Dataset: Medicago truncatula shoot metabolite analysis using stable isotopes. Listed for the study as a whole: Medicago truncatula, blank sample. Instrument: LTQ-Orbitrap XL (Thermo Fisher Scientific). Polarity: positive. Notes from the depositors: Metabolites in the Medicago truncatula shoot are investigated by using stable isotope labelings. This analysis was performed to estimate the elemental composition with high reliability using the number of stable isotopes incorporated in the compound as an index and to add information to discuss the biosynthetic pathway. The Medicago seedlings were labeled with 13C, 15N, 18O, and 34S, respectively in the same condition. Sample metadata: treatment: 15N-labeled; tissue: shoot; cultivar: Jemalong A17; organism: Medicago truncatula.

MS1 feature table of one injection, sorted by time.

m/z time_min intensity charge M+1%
551.504 45.55 2.9e5 - -
296.259 45.55 1.8e5 1 28
318.241 45.55 1.1e5 1 16
820.607 45.60 2.2e5 - -
819.604 45.62 2.2e5 - -
818.601 45.62 1.6e5 - -
821.610 45.65 2.0e5 1 79
817.597 45.73 1.3e5 - -
823.617 45.73 1.1e5 - -
804.553 45.81 2.0e5 - -
784.573 45.84 3.6e5 - -
749.534 45.84 2.4e5 - -
761.591 45.84 1.7e5 - -
309.222 45.92 1.6e5 1 22
790.524 45.92 1.5e5 - -
521.338 46.05 6.3e5 1 27
748.667 46.05 2.3e5 - -
746.660 46.05 1.6e5 - -
520.341 46.08 4.1e5 - -
751.677 46.08 1.7e5 1 50
714.553 46.08 1.3e5 - -
843.488 46.18 4.0e5 1 52
327.232 46.18 3.0e5 1 26
750.674 46.18 2.2e5 - -
838.533 46.18 2.1e5 1 40
747.664 46.18 2.0e5 - -
803.496 46.18 1.2e5 1 51
749.670 46.26 2.3e5 - -
784.589 46.32 5.7e5 1 61
760.575 46.32 4.9e5 1 17
550.281 46.37 1.1e5 1 31
816.658 46.42 1.7e5 1 57
751.295 46.50 1.5e5 1 37
697.482 46.77 4.7e5 - -
599.504 46.77 1.4e5 - -
673.482 46.80 2.7e5 - -
847.520 46.80 2.5e5 1 43
842.564 46.80 2.4e5 1 57
760.590 46.96 2.7e5 - -
698.485 46.96 2.1e5 - -
